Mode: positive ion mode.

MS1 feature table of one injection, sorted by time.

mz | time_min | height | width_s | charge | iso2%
374.189 | 6.17 | 2.5e3 | 3 | - | -
105.109 | 6.18 | 3.4e3 | 4 | - | -
437.196 | 6.19 | 2.5e3 | 1 | - | -
301.070 | 6.20 | 3.0e3 | 3 | - | -
502.292 | 6.20 | 3.1e3 | 5 | - | -
239.966 | 6.22 | 6.9e3 | 7 | - | -
259.631 | 6.22 | 4.8e3 | 5 | - | -
225.911 | 6.22 | 4.3e3 | 4 | 1 | -
337.271 | 6.22 | 2.9e3 | 3 | - | -
332.330 | 6.23 | 3.2e3 | 3 | 1 | -
303.231 | 6.23 | 1.8e4 | 3 | 1 | -
703.575 | 6.23 | 4.6e3 | 24 | - | -
359.189 | 6.23 | 3.7e3 | 2 | - | -
332.335 | 6.23 | 2.9e3 | 3 | 1 | -
504.307 | 6.24 | 4.6e3 | 3 | 1 | -
301.076 | 6.24 | 3.6e3 | 5 | - | -
217.104 | 6.24 | 3.4e3 | 5 | - | -
149.081 | 6.24 | 3.1e3 | 31 | - | -
234.040 | 6.24 | 2.5e3 | 2 | - | -
796.540 | 6.25 | 1.2e4 | 3 | 1 | -
398.331 | 6.25 | 2.5e3 | 4 | - | -
184.002 | 6.25 | 9.0e3 | 4 | - | -
225.908 | 6.25 | 4.6e3 | 6 | - | -
801.499 | 6.25 | 2.9e3 | 3 | 1 | -
292.655 | 6.26 | 1.5e4 | 3 | 2 | -
757.469 | 6.26 | 1.3e4 | 3 | - | -
371.268 | 6.26 | 3.1e3 | 3 | - | -
165.103 | 6.27 | 4.7e3 | 2 | - | -
331.179 | 6.27 | 3.8e3 | 3 | - | -
761.588 | 6.27 | 2.7e3 | 17 | - | -
151.096 | 6.27 | 1.1e4 | 2 | - | -
329.209 | 6.27 | 9.4e3 | 3 | 1 | -
255.628 | 6.27 | 8.7e3 | 3 | 2 | -
375.204 | 6.27 | 7.9e3 | 3 | - | -
538.241 | 6.27 | 5.0e3 | 2 | - | -
316.231 | 6.27 | 4.3e3 | 4 | - | -
336.309 | 6.28 | 1.6e4 | 2 | - | -
329.206 | 6.28 | 8.0e3 | 3 | - | -
365.133 | 6.28 | 6.2e3 | 3 | 1 | -
490.223 | 6.28 | 5.9e3 | 3 | 1 | -
538.248 | 6.28 | 5.5e3 | 2 | - | -
401.287 | 6.28 | 3.4e3 | 3 | - | -
729.417 | 6.28 | 3.4e3 | 3 | - | -
352.305 | 6.28 | 3.0e3 | 3 | - | -
555.235 | 6.28 | 2.9e3 | 2 | - | -
247.637 | 6.28 | 2.7e3 | 3 | - | -
265.596 | 6.28 | 2.6e3 | 1 | - | -
454.511 | 6.28 | 1.6e4 | 2 | - | -
380.335 | 6.28 | 6.0e3 | 3 | 1 | -
568.336 | 6.28 | 5.6e3 | 4 | 1 | -
473.268 | 6.28 | 4.9e3 | 2 | 2 | -
691.462 | 6.28 | 4.2e3 | 3 | - | -
282.277 | 6.28 | 3.6e3 | 3 | - | -
433.236 | 6.28 | 3.2e3 | 2 | - | -
472.213 | 6.28 | 2.9e3 | 4 | - | -
343.195 | 6.29 | 3.7e3 | 4 | 2 | -
513.262 | 6.29 | 7.9e3 | 2 | 2 | -
486.297 | 6.29 | 6.3e3 | 3 | 2 | -
703.570 | 6.29 | 4.2e3 | 2 | - | -
505.277 | 6.29 | 3.2e3 | 2 | 2 | -
472.766 | 6.29 | 2.7e3 | 2 | - | -
987.570 | 6.30 | 9.8e3 | 3 | 1 | -
318.614 | 6.30 | 9.2e3 | 3 | 2 | -
647.436 | 6.30 | 7.1e3 | 4 | - | -
685.393 | 6.30 | 4.5e3 | 4 | 1 | -
664.238 | 6.30 | 4.3e3 | 2 | - | -
752.942 | 6.30 | 3.1e3 | 2 | - | -
540.318 | 6.30 | 2.8e3 | 3 | - | -
412.770 | 6.30 | 2.8e3 | 2 | 2 | -
648.268 | 6.30 | 2.6e3 | 5 | 1 | -
269.647 | 6.31 | 1.6e4 | 3 | - | -
374.188 | 6.31 | 1.2e4 | 4 | 2 | -
482.736 | 6.31 | 9.2e3 | 3 | 2 | -
336.219 | 6.31 | 5.8e3 | 3 | - | -
997.680 | 6.31 | 5.2e3 | 3 | 1 | -
796.973 | 6.31 | 5.1e3 | 3 | - | -
270.144 | 6.31 | 4.6e3 | 3 | - | -
783.962 | 6.31 | 4.1e3 | 3 | 2 | -
159.945 | 6.31 | 4.0e3 | 4 | - | -
450.361 | 6.31 | 3.8e3 | 3 | 1 | -
298.144 | 6.31 | 3.6e3 | 4 | 2 | -
136.930 | 6.31 | 3.6e3 | 4 | - | -
681.236 | 6.31 | 2.9e3 | 5 | - | -
584.290 | 6.31 | 2.5e3 | 3 | - | -
259.658 | 6.31 | 1.9e4 | 3 | 2 | -
754.989 | 6.31 | 1.9e4 | 2 | 2 | -
289.177 | 6.31 | 1.8e4 | 4 | 2 | -
797.477 | 6.31 | 1.6e4 | 3 | 2 | -
177.955 | 6.31 | 1.3e4 | 4 | - | -
565.784 | 6.31 | 1.3e4 | 3 | 2 | -
500.854 | 6.31 | 1.2e4 | 1 | - | -
269.160 | 6.31 | 1.2e4 | 3 | - | -
502.109 | 6.31 | 1.2e4 | 2 | - | -
805.468 | 6.31 | 1.2e4 | 3 | 2 | -
525.300 | 6.31 | 1.1e4 | 3 | 2 | -
534.789 | 6.31 | 1.1e4 | 3 | 1 | 14
351.200 | 6.31 | 1.1e4 | 3 | 3 | -
297.147 | 6.31 | 9.2e3 | 3 | - | -
517.312 | 6.31 | 8.9e3 | 3 | 2 | -
788.982 | 6.31 | 8.1e3 | 3 | 2 | -
